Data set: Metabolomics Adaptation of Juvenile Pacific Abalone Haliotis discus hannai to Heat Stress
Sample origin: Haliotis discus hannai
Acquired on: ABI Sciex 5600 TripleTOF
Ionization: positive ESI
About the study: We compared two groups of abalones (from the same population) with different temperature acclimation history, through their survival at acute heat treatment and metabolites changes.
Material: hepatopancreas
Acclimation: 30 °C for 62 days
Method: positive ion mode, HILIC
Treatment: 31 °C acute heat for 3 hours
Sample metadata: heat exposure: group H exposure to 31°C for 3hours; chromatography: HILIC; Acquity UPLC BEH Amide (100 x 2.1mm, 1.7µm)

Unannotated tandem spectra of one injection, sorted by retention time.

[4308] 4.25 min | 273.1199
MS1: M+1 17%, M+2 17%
dominant [70-100%] at m/z 156.0432.
minor [10-30%] at m/z 112.0546.

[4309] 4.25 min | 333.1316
dominant [70-100%] at m/z 216.0527.
minor [10-30%] at m/z 74.0987.
trace [0-10%] at m/z 156.0432	172.0646	234.0652	259.1027	333.1288.

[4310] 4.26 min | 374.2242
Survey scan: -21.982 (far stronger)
dominant [70-100%] at m/z 140.0702.
minor [10-30%] at m/z 257.1497.
trace [0-10%] at m/z 96.0796	216.0527.

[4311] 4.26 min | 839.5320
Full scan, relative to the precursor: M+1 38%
dominant [70-100%] at m/z 429.7575	488.2952.
major [30-70%] at m/z 546.8299.
minor [10-30%] at m/z 140.0686	371.2213	430.2587	488.7953.
trace [0-10%] at m/z 547.3295.

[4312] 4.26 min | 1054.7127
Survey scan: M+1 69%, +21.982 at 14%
dominant [70-100%] at m/z 586.3917.
major [30-70%] at m/z 352.2417	469.3209	703.4661.
minor [10-30%] at m/z 235.1673	820.5516	937.6139.
trace [0-10%] at m/z 353.2472	429.7517	587.3892	704.4727	938.6469.

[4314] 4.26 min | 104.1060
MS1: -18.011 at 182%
dominant [70-100%] at m/z 58.0692	60.0856.
minor [10-30%] at m/z 44.0553	45.0391	59.0769.
trace [0-10%] at m/z 41.0446	42.0400	43.0242	57.0393	72.0756.

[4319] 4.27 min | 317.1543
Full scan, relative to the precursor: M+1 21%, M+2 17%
dominant [70-100%] at m/z 140.0719.
major [30-70%] at m/z 200.0789.
minor [10-30%] at m/z 96.0810.
trace [0-10%] at m/z 74.0999	156.0907	243.1184.

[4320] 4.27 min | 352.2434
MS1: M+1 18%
dominant [70-100%] at m/z 118.0883.

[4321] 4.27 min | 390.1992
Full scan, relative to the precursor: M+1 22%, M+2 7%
dominant [70-100%] at m/z 118.0883.
trace [0-10%] at m/z 156.0450	235.1673.

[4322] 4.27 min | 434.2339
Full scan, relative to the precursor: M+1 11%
dominant [70-100%] at m/z 317.1564.
minor [10-30%] at m/z 200.0789.
trace [0-10%] at m/z 243.1162	273.1611.

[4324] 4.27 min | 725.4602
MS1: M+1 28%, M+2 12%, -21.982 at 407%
dominant [70-100%] at m/z 257.1430	374.2219.
major [30-70%] at m/z 235.1630	352.2365	491.2902.
minor [10-30%] at m/z 469.3088.

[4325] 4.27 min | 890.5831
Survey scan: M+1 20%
dominant [70-100%] at m/z 257.1498	374.2300	491.2964.
minor [10-30%] at m/z 421.7722	469.3179	470.3109	480.3013	480.8219	481.3120	538.8447	539.3340	539.8433	586.3952	597.3658.

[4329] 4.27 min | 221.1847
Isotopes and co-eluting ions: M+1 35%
dominant [70-100%] at m/z 104.1086.
trace [0-10%] at m/z 60.0845.

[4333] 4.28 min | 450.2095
dominant [70-100%] at m/z 333.1314.
major [30-70%] at m/z 156.0450.
minor [10-30%] at m/z 216.0527.
trace [0-10%] at m/z 74.0999	112.0546.

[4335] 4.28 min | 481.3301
dominant [70-100%] at m/z 235.1673.
major [30-70%] at m/z 118.0883.
trace [0-10%] at m/z 247.1778.

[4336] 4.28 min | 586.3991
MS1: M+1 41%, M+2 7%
dominant [70-100%] at m/z 235.1652.
trace [0-10%] at m/z 118.0883	352.2417.

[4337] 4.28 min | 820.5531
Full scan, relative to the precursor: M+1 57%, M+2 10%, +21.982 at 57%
dominant [70-100%] at m/z 235.1652.
minor [10-30%] at m/z 352.2417	469.3210.
trace [0-10%] at m/z 118.0883.

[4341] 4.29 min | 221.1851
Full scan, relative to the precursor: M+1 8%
dominant [70-100%] at m/z 104.1100.
trace [0-10%] at m/z 60.0824.

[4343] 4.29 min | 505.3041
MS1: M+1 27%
dominant [70-100%] at m/z 388.2254.
minor [10-30%] at m/z 118.0868.
trace [0-10%] at m/z 130.0849	140.0736	154.0835	189.1374	243.1229	257.1544	271.1628	445.1345	446.2233	457.1298.

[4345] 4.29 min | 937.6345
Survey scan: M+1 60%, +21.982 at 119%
dominant [70-100%] at m/z 469.3151	586.3988.
minor [10-30%] at m/z 352.2419.
trace [0-10%] at m/z 235.1674	257.1431	279.1274	351.0113	353.1286	385.0947	584.5831	703.2279	703.4925	820.2421	820.5198.

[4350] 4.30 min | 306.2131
dominant [70-100%] at m/z 140.0686.
major [30-70%] at m/z 118.0884.
minor [10-30%] at m/z 96.0811	189.1374.
trace [0-10%] at m/z 60.0584	70.0689	130.0865	172.1127.

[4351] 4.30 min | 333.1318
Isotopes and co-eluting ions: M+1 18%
dominant [70-100%] at m/z 216.0528.
minor [10-30%] at m/z 74.0975.
trace [0-10%] at m/z 172.0647	259.0960.

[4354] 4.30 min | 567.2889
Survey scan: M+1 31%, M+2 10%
dominant [70-100%] at m/z 333.1341.
trace [0-10%] at m/z 450.2128.

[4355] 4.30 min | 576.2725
dominant [70-100%] at m/z 333.1341	386.2483.
major [30-70%] at m/z 257.1521.
minor [10-30%] at m/z 96.0466	126.0600	144.0666	173.0320	342.1248	368.2438	397.1950	415.2066	517.2878	558.3023	576.2750.

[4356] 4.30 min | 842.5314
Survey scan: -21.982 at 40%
dominant [70-100%] at m/z 491.3060.
major [30-70%] at m/z 374.2220.
minor [10-30%] at m/z 257.1454	608.2617.
trace [0-10%] at m/z 173.0190	258.1491	260.3189	273.1170	277.8611	368.2303	386.2483	491.1316	608.1508	725.2838.

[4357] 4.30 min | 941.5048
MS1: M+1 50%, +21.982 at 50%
dominant [70-100%] at m/z 439.3513	491.2966.
major [30-70%] at m/z 597.3695	795.4358.
minor [10-30%] at m/z 273.1217	374.2112	421.3482	603.4089	615.3732	633.3931	707.1947	779.4459	923.4685	941.4910.

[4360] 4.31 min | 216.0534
dominant [70-100%] at m/z 98.9771.
major [30-70%] at m/z 118.0898.
minor [10-30%] at m/z 58.0691	99.0932	172.0682.
trace [0-10%] at m/z 56.9672	72.9623	100.0791	112.9936	142.0177	156.0308	173.0003.

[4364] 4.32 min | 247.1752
dominant [70-100%] at m/z 118.0882.
major [30-70%] at m/z 70.0676.
minor [10-30%] at m/z 112.0888	130.0992.

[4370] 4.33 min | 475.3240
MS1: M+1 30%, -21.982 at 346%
dominant [70-100%] at m/z 218.1379.
minor [10-30%] at m/z 85.0300	159.0631	216.0550.
trace [0-10%] at m/z 60.0835	118.0915	140.0704	141.0784	144.1072	156.0416	257.1545	333.1240	355.1465	358.0602.

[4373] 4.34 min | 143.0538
dominant [70-100%] at m/z 43.0215.
major [30-70%] at m/z 83.0090	84.9963	101.0078	101.9605.
minor [10-30%] at m/z 41.0428	42.0382	51.0288	58.0350	69.0352	71.0605	71.9576	111.0159.

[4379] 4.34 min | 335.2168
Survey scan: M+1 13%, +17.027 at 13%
dominant [70-100%] at m/z 218.1400.
major [30-70%] at m/z 85.0313.
minor [10-30%] at m/z 159.0667.
trace [0-10%] at m/z 60.0835.

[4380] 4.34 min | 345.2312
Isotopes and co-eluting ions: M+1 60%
dominant [70-100%] at m/z 218.1421.
major [30-70%] at m/z 85.0300.
trace [0-10%] at m/z 60.0835	159.0649.

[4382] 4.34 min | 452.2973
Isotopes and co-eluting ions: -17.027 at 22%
dominant [70-100%] at m/z 218.1400.
minor [10-30%] at m/z 118.0900.
trace [0-10%] at m/z 85.0313.

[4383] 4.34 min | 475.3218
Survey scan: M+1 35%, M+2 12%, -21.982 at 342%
dominant [70-100%] at m/z 475.3225.
minor [10-30%] at m/z 218.1421.
trace [0-10%] at m/z 85.0300	118.0930	140.0770	141.0700	156.0416	215.1182	216.0550	256.9540	333.1292	358.0708	371.1486	471.6593.

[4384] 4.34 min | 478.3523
dominant [70-100%] at m/z 361.2795	475.3164.
minor [10-30%] at m/z 333.1266.
trace [0-10%] at m/z 90.0640	118.0945	140.0720	141.0717	156.0381	175.0305	193.1318	218.1441	223.0509	234.0870	257.1478.

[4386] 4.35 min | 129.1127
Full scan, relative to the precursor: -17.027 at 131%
dominant [70-100%] at m/z 70.0676.
minor [10-30%] at m/z 41.0419.
trace [0-10%] at m/z 44.0553	53.0419	59.0618	60.0606	69.0188	83.0909	84.0866	111.0483.

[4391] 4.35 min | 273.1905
dominant [70-100%] at m/z 156.0450.
minor [10-30%] at m/z 112.0546.
trace [0-10%] at m/z 144.1037.

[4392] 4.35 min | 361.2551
dominant [70-100%] at m/z 118.0868.
minor [10-30%] at m/z 156.0432	218.1377	240.9868.
trace [0-10%] at m/z 85.0338	98.9758	159.0683	259.0054.

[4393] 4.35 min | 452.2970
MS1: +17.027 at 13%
dominant [70-100%] at m/z 218.1398.
major [30-70%] at m/z 118.0898.
trace [0-10%] at m/z 85.0312	335.1530.

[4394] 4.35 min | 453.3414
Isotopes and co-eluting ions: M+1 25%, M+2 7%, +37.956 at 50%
dominant [70-100%] at m/z 453.3368.
major [30-70%] at m/z 435.3221.
minor [10-30%] at m/z 218.1398.
trace [0-10%] at m/z 100.1171	118.0898	139.0857	182.1548	209.1642	210.1490	219.1392	226.1866	326.2829	336.2240	417.3194.

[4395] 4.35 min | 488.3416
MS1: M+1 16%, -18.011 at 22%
dominant [70-100%] at m/z 118.0868.
major [30-70%] at m/z 453.3398.
trace [0-10%] at m/z 209.1601	218.1398	336.2343	435.3338.

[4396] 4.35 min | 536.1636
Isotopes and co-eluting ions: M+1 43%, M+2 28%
dominant [70-100%] at m/z 281.0487.
major [30-70%] at m/z 415.0317.
minor [10-30%] at m/z 118.0868	147.0640	221.0844	299.0582	326.9686	341.0130.
trace [0-10%] at m/z 140.0702	149.0475	297.0834	355.0640	503.1028.

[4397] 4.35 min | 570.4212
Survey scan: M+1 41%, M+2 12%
dominant [70-100%] at m/z 118.0883.
trace [0-10%] at m/z 177.1112	281.0581	415.0317	503.0997.

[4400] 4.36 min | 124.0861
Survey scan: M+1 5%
dominant [70-100%] at m/z 42.0363.

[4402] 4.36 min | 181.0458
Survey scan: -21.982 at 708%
dominant [70-100%] at m/z 98.9772.
trace [0-10%] at m/z 54.9886	71.9528	97.0033	159.0293.

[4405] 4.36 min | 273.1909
dominant [70-100%] at m/z 156.0432.
minor [10-30%] at m/z 112.0561	144.1020.
trace [0-10%] at m/z 70.0676	130.1009.

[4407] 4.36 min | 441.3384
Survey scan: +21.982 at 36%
dominant [70-100%] at m/z 118.0853.
major [30-70%] at m/z 70.0712	114.0973	140.0636	168.0533	198.1515	209.1642	210.1469	228.1627	297.2530	337.2090	406.2895	424.3185.
minor [10-30%] at m/z 81.0528.

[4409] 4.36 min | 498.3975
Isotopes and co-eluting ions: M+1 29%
dominant [70-100%] at m/z 453.3338.
minor [10-30%] at m/z 435.3309.
trace [0-10%] at m/z 118.0898	184.0773	283.1659	336.2266	454.3367.

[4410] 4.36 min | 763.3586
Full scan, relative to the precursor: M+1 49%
dominant [70-100%] at m/z 560.2761.
major [30-70%] at m/z 126.0552	435.3279	453.3458	542.2686.
minor [10-30%] at m/z 186.0808	204.0841	257.1430	283.0358	329.1244	370.2608	399.1885	453.1842	480.1750.

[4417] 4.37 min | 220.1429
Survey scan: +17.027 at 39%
dominant [70-100%] at m/z 85.0324	87.0358.
major [30-70%] at m/z 86.0331.
minor [10-30%] at m/z 98.9772.
trace [0-10%] at m/z 44.0525	57.0351	59.0380	60.0856	71.9587	82.0311	99.9807	118.0928	146.1112	161.0719.

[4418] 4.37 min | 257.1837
dominant [70-100%] at m/z 140.0702.
minor [10-30%] at m/z 96.0810.

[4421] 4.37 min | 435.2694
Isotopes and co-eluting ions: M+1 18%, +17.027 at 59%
dominant [70-100%] at m/z 118.0883	218.1376.
major [30-70%] at m/z 393.2388.
minor [10-30%] at m/z 85.0260	140.0702	159.0682	193.1276	271.0561	318.1580.
trace [0-10%] at m/z 96.0741	141.0648	214.0742	257.1541	280.0953.

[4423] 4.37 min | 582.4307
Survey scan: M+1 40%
dominant [70-100%] at m/z 130.0992.
major [30-70%] at m/z 112.0888	453.3336.
minor [10-30%] at m/z 435.3307.
trace [0-10%] at m/z 70.0688	129.1137	140.0668	184.0773	453.7945	454.3185	465.2532	498.2760	522.0829	564.2543.

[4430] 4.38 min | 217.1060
dominant [70-100%] at m/z 98.9772.
minor [10-30%] at m/z 111.0438	118.0898	119.0921	127.0368	155.0687.
trace [0-10%] at m/z 45.0401	54.9865	83.0511	99.0904	99.9807	113.0594	154.0450	171.1570.

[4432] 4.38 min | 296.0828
dominant [70-100%] at m/z 179.0050.
major [30-70%] at m/z 118.0883.
trace [0-10%] at m/z 119.9909	135.0158.

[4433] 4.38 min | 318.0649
dominant [70-100%] at m/z 140.0685	179.0088	193.1354.
minor [10-30%] at m/z 96.0810	118.0883	156.9978	200.9862.
trace [0-10%] at m/z 128.1113	135.0191.

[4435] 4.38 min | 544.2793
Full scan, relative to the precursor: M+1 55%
dominant [70-100%] at m/z 544.2728.
minor [10-30%] at m/z 499.3525.
trace [0-10%] at m/z 60.0900	104.1099	118.0898	120.0818	124.0938	128.0429	135.0174	159.0717	202.0594	218.1438	481.3487	500.2856.

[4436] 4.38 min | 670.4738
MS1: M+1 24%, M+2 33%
dominant [70-100%] at m/z 218.1417.
minor [10-30%] at m/z 499.3368	544.2859.
trace [0-10%] at m/z 85.0350	130.1024	141.0732	144.0749	159.0611	161.0915	184.0811	194.0368	553.2034	610.1409	652.3148.

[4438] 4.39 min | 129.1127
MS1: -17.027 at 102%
dominant [70-100%] at m/z 70.0688.
trace [0-10%] at m/z 43.0343	60.0584.

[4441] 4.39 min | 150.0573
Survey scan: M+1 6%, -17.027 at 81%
dominant [70-100%] at m/z 61.0128.
major [30-70%] at m/z 56.0524.
trace [0-10%] at m/z 74.0260	87.0292	104.0540.

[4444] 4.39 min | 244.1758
dominant [70-100%] at m/z 118.0882.
major [30-70%] at m/z 85.0311.
minor [10-30%] at m/z 101.0104.
trace [0-10%] at m/z 82.9986	111.0068	127.1033.

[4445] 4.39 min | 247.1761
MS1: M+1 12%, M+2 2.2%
dominant [70-100%] at m/z 118.0882.
major [30-70%] at m/z 70.0676.
minor [10-30%] at m/z 112.0888	130.0992.

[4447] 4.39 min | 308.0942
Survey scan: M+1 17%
dominant [70-100%] at m/z 179.0068.
minor [10-30%] at m/z 70.0676	118.0898	130.0992.
trace [0-10%] at m/z 112.0873	119.9955	188.0006.

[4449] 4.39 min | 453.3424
dominant [70-100%] at m/z 453.3395.
major [30-70%] at m/z 435.3218.
minor [10-30%] at m/z 210.1488.
trace [0-10%] at m/z 100.1156	118.0882	140.0718	193.1334	209.1640	226.1970	227.1766	326.2751	336.2212	417.3134.

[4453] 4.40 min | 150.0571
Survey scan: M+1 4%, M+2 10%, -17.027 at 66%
dominant [70-100%] at m/z 56.0524	61.0139.
minor [10-30%] at m/z 87.0279.
trace [0-10%] at m/z 74.0260.

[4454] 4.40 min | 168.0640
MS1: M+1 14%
dominant [70-100%] at m/z 56.0534	61.0139.
minor [10-30%] at m/z 45.0363	58.0638	68.0532	74.0188	80.0513	84.0492	87.0318	96.0534	98.0677	102.0540	109.0332	125.1102.

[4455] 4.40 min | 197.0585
dominant [70-100%] at m/z 44.0525.
trace [0-10%] at m/z 45.0485	55.0313	68.0138	73.0355	81.0464	84.0878	86.0396	110.0362	111.0216	126.0819	137.0448	138.0270	151.0890.

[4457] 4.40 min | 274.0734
dominant [70-100%] at m/z 138.0221.
major [30-70%] at m/z 112.0902	118.0867.
minor [10-30%] at m/z 70.0676	119.0936	120.0140	130.1008.
trace [0-10%] at m/z 56.0534	58.0713	59.0650	71.0698	79.0574	156.0396	157.0471.

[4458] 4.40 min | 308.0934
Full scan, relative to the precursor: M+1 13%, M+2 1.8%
dominant [70-100%] at m/z 179.0050.
minor [10-30%] at m/z 70.0676	112.0873.
trace [0-10%] at m/z 118.0898	119.9909	130.1024	188.0045.

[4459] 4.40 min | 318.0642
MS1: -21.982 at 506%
dominant [70-100%] at m/z 140.0685.
major [30-70%] at m/z 193.1354.
minor [10-30%] at m/z 156.9978	179.0050	200.9842.
trace [0-10%] at m/z 96.0823	112.0888	118.0852	128.1065	130.1024.

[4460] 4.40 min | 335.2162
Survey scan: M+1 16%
dominant [70-100%] at m/z 218.1396.
major [30-70%] at m/z 85.0311.
minor [10-30%] at m/z 159.0681.
trace [0-10%] at m/z 60.0845	140.0685	193.1334.

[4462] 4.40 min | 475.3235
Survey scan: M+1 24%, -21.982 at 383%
dominant [70-100%] at m/z 475.3217.
trace [0-10%] at m/z 70.0700	112.0843	118.0882	130.1008	131.1029	138.0567	210.1488	212.0742	227.1745	249.1300	253.0446	254.0358	293.0713.

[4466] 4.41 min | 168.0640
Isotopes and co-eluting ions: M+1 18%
dominant [70-100%] at m/z 45.0363	125.1103	138.0568.
major [30-70%] at m/z 43.0205	53.0429	57.0499	58.0670	67.0576	69.0713	70.0700	73.0488	96.0534	120.0879	123.0659.

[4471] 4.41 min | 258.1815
dominant [70-100%] at m/z 140.0702	141.0732.
minor [10-30%] at m/z 96.0810	97.0864	114.0957.
trace [0-10%] at m/z 98.9772	100.1170	118.0852.

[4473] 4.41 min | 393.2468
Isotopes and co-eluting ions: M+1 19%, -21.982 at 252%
dominant [70-100%] at m/z 118.0852.
major [30-70%] at m/z 112.0873	113.0385	119.0937	120.0140	128.0589	130.0736	138.0254	143.0260	156.0449	157.0436	178.9994	184.1097	249.1656.

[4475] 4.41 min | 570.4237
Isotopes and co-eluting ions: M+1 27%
dominant [70-100%] at m/z 118.0883.
minor [10-30%] at m/z 475.3157.
trace [0-10%] at m/z 133.0878	371.2266.

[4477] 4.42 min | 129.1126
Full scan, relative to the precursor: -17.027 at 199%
dominant [70-100%] at m/z 70.0688.

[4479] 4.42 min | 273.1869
dominant [70-100%] at m/z 156.0432.
major [30-70%] at m/z 118.0898	144.1036.
minor [10-30%] at m/z 59.0639	70.0688	100.1114	101.1164	112.0546.
trace [0-10%] at m/z 114.0927	127.1002	130.1024	210.1672.

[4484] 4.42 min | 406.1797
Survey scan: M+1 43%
dominant [70-100%] at m/z 140.0702.
trace [0-10%] at m/z 96.0768	118.0898	179.0050	289.1059.

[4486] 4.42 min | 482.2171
dominant [70-100%] at m/z 140.0702	476.3303.
minor [10-30%] at m/z 89.0624	96.0782	112.0843	118.0883	133.0878	177.1093	283.1681	336.1543	359.1880.
trace [0-10%] at m/z 138.0535	195.1208	204.0338.

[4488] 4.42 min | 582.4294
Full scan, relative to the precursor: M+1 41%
dominant [70-100%] at m/z 130.0976.
minor [10-30%] at m/z 70.0676	112.0903.
trace [0-10%] at m/z 113.0908	118.0898	129.0850	140.0785	221.1156	354.2488	421.1546	437.3091	455.3405	464.2868	465.2017.

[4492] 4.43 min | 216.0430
dominant [70-100%] at m/z 143.0310.
minor [10-30%] at m/z 42.0363	74.0079	81.0476	88.0244	98.9771	111.0556	115.0328	118.0852	152.0318.
trace [0-10%] at m/z 56.0534	99.0946	127.0368	170.1546.

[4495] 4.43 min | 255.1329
dominant [70-100%] at m/z 138.0551.
trace [0-10%] at m/z 94.0654	118.0882.

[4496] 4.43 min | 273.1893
dominant [70-100%] at m/z 156.0449.
major [30-70%] at m/z 138.0551	144.1035.
minor [10-30%] at m/z 59.0628	100.1128	112.0530.
trace [0-10%] at m/z 55.0563	70.0688	101.1192	114.0957	118.0897	128.1081	130.0992	228.1859.

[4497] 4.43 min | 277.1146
dominant [70-100%] at m/z 116.0478	160.0391.
major [30-70%] at m/z 140.0685.
minor [10-30%] at m/z 98.9757	118.0867.
trace [0-10%] at m/z 96.0837	144.1035	156.0431	157.0189	216.0608	217.0637.

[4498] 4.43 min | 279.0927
dominant [70-100%] at m/z 98.9771.
major [30-70%] at m/z 149.0233.
trace [0-10%] at m/z 57.0733	201.0459	279.0895.

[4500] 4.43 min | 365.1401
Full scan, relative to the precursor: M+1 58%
dominant [70-100%] at m/z 365.1353.
major [30-70%] at m/z 118.0852	143.0293.
minor [10-30%] at m/z 114.0942	119.0982	130.1008	156.9678	170.1601	198.1434	206.0278	216.0422	217.0244	219.0849	305.0832.

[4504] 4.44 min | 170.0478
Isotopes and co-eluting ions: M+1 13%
dominant [70-100%] at m/z 92.0524	94.0681	138.0600.
major [30-70%] at m/z 78.0349.
minor [10-30%] at m/z 65.0408	70.0676	93.0582.
trace [0-10%] at m/z 67.0576	79.0449.

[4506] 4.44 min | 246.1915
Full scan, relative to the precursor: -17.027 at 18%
dominant [70-100%] at m/z 70.0676	112.0887.
major [30-70%] at m/z 118.0867.
trace [0-10%] at m/z 119.9955	129.1153.

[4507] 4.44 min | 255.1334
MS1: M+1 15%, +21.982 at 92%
dominant [70-100%] at m/z 138.0567.
trace [0-10%] at m/z 118.0882.

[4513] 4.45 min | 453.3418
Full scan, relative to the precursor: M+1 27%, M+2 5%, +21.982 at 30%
dominant [70-100%] at m/z 453.3364.
major [30-70%] at m/z 435.3305.
minor [10-30%] at m/z 209.1640.
trace [0-10%] at m/z 100.1114	210.1529	226.1907	326.2801	336.2263	343.3080	417.3104.
